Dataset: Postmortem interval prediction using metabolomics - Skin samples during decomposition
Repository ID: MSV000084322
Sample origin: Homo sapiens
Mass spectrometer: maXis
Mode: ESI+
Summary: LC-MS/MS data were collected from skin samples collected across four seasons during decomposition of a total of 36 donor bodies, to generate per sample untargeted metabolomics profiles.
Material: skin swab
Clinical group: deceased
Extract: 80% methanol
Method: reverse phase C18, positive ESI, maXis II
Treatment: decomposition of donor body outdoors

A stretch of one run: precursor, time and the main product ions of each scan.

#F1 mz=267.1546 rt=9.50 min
m/z       Height
===================
210.1546  78
248.1420  76
249.2297  37
265.1466  76
267.1518  1000

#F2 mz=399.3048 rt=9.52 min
m/z       Height
===================
163.0647  83
337.0659  47
397.3161  78
397.3479  51
399.3095  1000

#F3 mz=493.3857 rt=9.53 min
m/z       Height
===================
220.1901  127
226.1673  208
285.0002  266
318.7675  131
336.8043  131
381.1991  182
381.2501  139
382.2617  189
407.2784  182
453.3454  189
478.5333  166
490.3786  46
490.4270  220
491.3173  135
493.3799  1000

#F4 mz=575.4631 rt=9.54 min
m/z       Height
===================
95.0896   15
136.1777  14
179.1069  19
181.0871  20
231.2067  18
261.0975  37
267.1302  15
294.9952  16
295.2104  16
303.2324  21
309.1226  22
319.0997  20
319.1546  19
319.2263  125
320.2231  29
321.2432  21
337.1014  68
338.1214  13
359.3701  14
365.1267  98
367.2721  18
390.2999  20
398.3601  24
411.2641  20
537.3233  17
558.4359  14
573.4484  80
575.4662  1000

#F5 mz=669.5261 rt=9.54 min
m/z       Height
===================
187.1239  40
193.0745  34
198.1164  28
208.1365  35
221.1424  32
233.0750  42
237.0984  44
247.0553  33
247.2243  27
255.1584  29
273.1895  36
278.1271  32
303.1806  28
325.1946  43
365.1468  56
387.2086  58
398.2514  39
398.3163  34
403.1590  42
411.2512  37
411.2936  35
499.4677  51
660.4520  28
666.5409  29
667.4680  42
667.5034  44
667.5420  68
669.5248  1000

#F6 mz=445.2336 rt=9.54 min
m/z       Height
===================
91.0510   124
217.1092  126
243.2298  117
259.0330  148
287.1097  105
304.2847  90
315.0905  71
343.1694  90
389.1729  83
426.2798  86
429.3611  60
443.3284  562
445.2362  1000

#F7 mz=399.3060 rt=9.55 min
m/z       Height
===================
162.1365  59
196.0761  173
261.0755  48
335.1826  83
337.0841  140
337.1129  55
339.3458  116
393.8616  112
396.2462  50
399.3095  1000

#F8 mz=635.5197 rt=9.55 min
m/z       Height
===================
252.1466  79
268.2235  68
281.1358  115
323.0747  70
325.1599  51
337.0955  72
339.2633  72
339.3658  49
355.1889  55
355.2638  72
358.2761  108
377.1745  62
377.2274  91
383.2093  102
413.3730  60
427.3430  68
572.3762  55
599.4593  72
600.4214  53
615.4946  70
617.4979  49
620.5289  53
632.4590  115
632.5018  125
632.5466  60
633.4062  153
633.5133  629
635.5159  1000

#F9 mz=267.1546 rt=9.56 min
m/z       Height
===================
205.0548  35
249.1103  48
249.1476  114
251.1825  64
267.1549  1000

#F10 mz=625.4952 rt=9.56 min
m/z       Height
===================
167.0931  31
185.0217  34
211.1450  34
217.0873  31
243.2135  29
250.9340  31
260.2480  42
278.2511  37
311.0095  28
311.2518  30
313.1798  28
322.2286  28
328.2229  30
328.9360  40
337.0433  33
337.1041  45
411.3472  29
472.0822  36
558.4299  64
606.5537  37
607.3932  47
621.5338  31
622.0444  29
622.4869  39
623.3713  31
623.4065  31
623.5048  33
625.4976  1000

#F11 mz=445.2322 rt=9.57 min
m/z       Height
===================
122.0885  148
215.0388  103
259.0447  131
261.1254  139
287.1008  136
288.1015  128
315.0822  117
315.1075  139
315.2508  39
315.2885  36
333.1084  109
371.1631  109
389.1227  109
389.1862  176
441.0502  59
443.3352  376
445.2274  1000

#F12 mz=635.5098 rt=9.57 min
m/z       Height
===================
82.9463   88
161.1400  86
209.1062  81
209.1201  85
210.0767  74
210.1211  103
264.1820  96
279.2336  88
297.2485  77
325.2154  94
333.1985  96
337.0629  74
343.1893  94
343.2164  143
351.2178  77
365.1072  81
366.1317  77
479.3769  83
520.4476  79
577.4825  120
599.4387  154
624.6259  83
632.2649  79
632.4827  101
633.3289  114
633.4656  638
633.5115  675
635.5159  1000

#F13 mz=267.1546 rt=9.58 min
m/z       Height
===================
209.0746  57
226.9566  72
267.1565  1000

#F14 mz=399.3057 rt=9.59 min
m/z       Height
===================
167.1906  103
291.1940  112
299.1529  98
337.1052  179
339.0853  116
361.3935  48
375.7650  46
380.2473  107
397.3962  118
399.3008  1000

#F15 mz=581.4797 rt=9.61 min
m/z       Height
===================
133.1071  63
151.1043  38
165.1270  59
174.1004  38
195.1033  80
207.1744  53
224.1940  54
253.2517  72
254.2587  47
265.1555  50
267.1283  63
267.1550  84
281.2521  37
299.2018  60
299.2371  81
299.2649  51
300.2076  59
339.1035  40
353.2527  42
399.2918  37
406.3461  45
445.2412  43
563.4863  47
564.5313  45
565.4498  45
578.4661  67
579.4803  54
581.4743  1000

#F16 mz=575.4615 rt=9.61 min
m/z       Height
===================
227.1917  93
261.0833  77
261.1086  65
263.1439  55
301.0662  75
319.2206  462
320.1530  77
320.2137  97
321.2318  90
337.1049  88
338.1106  97
365.1405  83
432.3033  137
438.1848  103
559.0212  27
565.6578  27
572.4341  73
575.4587  1000

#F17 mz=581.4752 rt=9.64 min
m/z       Height
===================
171.1146  88
213.1572  53
227.1747  60
245.2235  44
267.0846  24
267.1562  35
268.1639  46
277.1038  22
282.2781  52
301.2175  59
329.1825  37
335.2642  26
378.3403  14
382.1909  53
395.3719  97
396.3807  45
411.3221  29
411.3670  35
467.3589  31
517.1937  32
521.0266  27
539.3178  30
564.5159  48
573.7772  23
579.4368  21
579.5355  19
579.6714  35
581.4786  1000

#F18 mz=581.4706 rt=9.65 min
m/z       Height
===================
97.1035   44
106.0667  34
115.0708  24
197.0856  42
200.8741  29
255.1712  39
261.2090  27
262.2475  74
279.2189  41
282.3384  32
299.1805  29
323.2368  24
337.1017  33
353.2963  33
393.3490  31
395.3656  43
396.3417  36
411.3321  56
411.3662  48
413.3743  29
439.1636  32
527.4207  42
545.4598  29
574.5142  34
578.4895  29
578.5491  46
579.4427  65
581.4686  1000

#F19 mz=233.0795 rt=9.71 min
m/z       Height
===================
176.0238  118
233.0795  1000

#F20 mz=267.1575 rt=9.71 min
m/z       Height
===================
90.9831   439
109.0916  1000
249.1646  939

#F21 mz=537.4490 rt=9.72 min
m/z       Height
===================
221.0812  54
257.0916  35
337.0992  122
338.2827  77
342.2177  30
368.1276  69
481.2473  63
534.4634  29
535.3991  56
535.4287  50
535.5120  53
537.4467  1000

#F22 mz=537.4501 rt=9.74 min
m/z       Height
===================
158.9576  45
210.1403  67
282.1949  70
309.0341  50
338.2675  64
343.2281  59
349.1831  49
355.2614  63
372.1622  68
385.1726  66
410.2604  40
421.3922  47
440.4090  92
477.2341  53
499.3669  40
506.8311  61
530.8060  35
531.0804  21
531.6792  33
532.9584  86
534.9418  38
537.4473  1000

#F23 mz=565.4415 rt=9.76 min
m/z       Height
===================
205.9921  68
208.1055  90
237.9593  75
247.0579  81
254.2891  85
282.2829  61
310.3295  71
348.3436  46
357.2572  56
360.0986  50
365.1475  64
390.2649  39
477.3566  31
544.5187  47
563.3280  74
563.3635  43
563.4655  57
565.4481  1000

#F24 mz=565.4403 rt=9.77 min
m/z       Height
===================
131.0857  81
183.1159  71
184.8861  51
233.2160  103
234.2283  81
265.2518  66
268.2741  56
282.2761  115
298.1525  95
337.0476  61
337.1046  236
338.1210  64
379.2336  32
506.2744  29
523.2874  88
531.0828  64
546.4319  47
547.4227  42
562.4461  91
562.5377  86
563.3810  79
563.4713  140
565.4374  1000

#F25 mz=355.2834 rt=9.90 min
m/z       Height
===================
90.9750   946
216.9236  643
219.1814  804
226.9432  482
287.0659  554
353.0484  393
353.1955  786
353.2271  1000

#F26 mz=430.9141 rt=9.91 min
m/z       Height
===================
82.9418   105
90.9766   391
158.9380  148
158.9592  178
176.7962  32
226.8977  107
226.9235  231
226.9484  1000
227.0891  47
227.9540  174
228.9653  93
250.1244  75
251.2106  97
294.9402  245
318.8647  95
347.8302  65
348.1745  59
362.9012  142
363.9397  83
364.9909  83
365.1164  77
387.0436  101
428.3780  180
430.9102  73

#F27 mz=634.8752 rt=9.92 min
m/z       Height
===================
90.9757   86
158.9324  84
158.9671  121
221.1489  124
226.9143  193
226.9542  663
238.1409  86
318.2526  64
353.1385  94
355.2727  91
362.8698  148
362.9202  1000
363.9169  64
365.1340  133
366.1477  69
430.8524  163
430.9172  508
431.8507  79
431.9165  146
465.3881  82
498.7863  79
498.8528  89
498.9020  310
499.9240  82
531.2660  82
566.9056  151
631.4844  92
632.5602  131

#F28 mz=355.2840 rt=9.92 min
m/z       Height
===================
218.9075  290
226.9173  173
271.9004  128
339.2192  135
353.0680  117
355.2796  1000

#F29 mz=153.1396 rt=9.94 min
m/z       Height
===================
100.9431  36
120.9710  29
125.9529  116
153.1389  1000

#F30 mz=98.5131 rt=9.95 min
m/z       Height
===================
88.0102   545
90.9506   920
97.0063   1000
98.5148   750

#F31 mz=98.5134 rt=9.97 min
m/z       Height
===================
74.9403   338
89.5064   637
98.5136   1000

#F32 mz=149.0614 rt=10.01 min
m/z       Height
===================
105.0321  159
105.9623  54
106.0381  148
113.9606  30
122.0137  88
125.0014  54
127.9403  67
129.9968  61
149.0613  1000
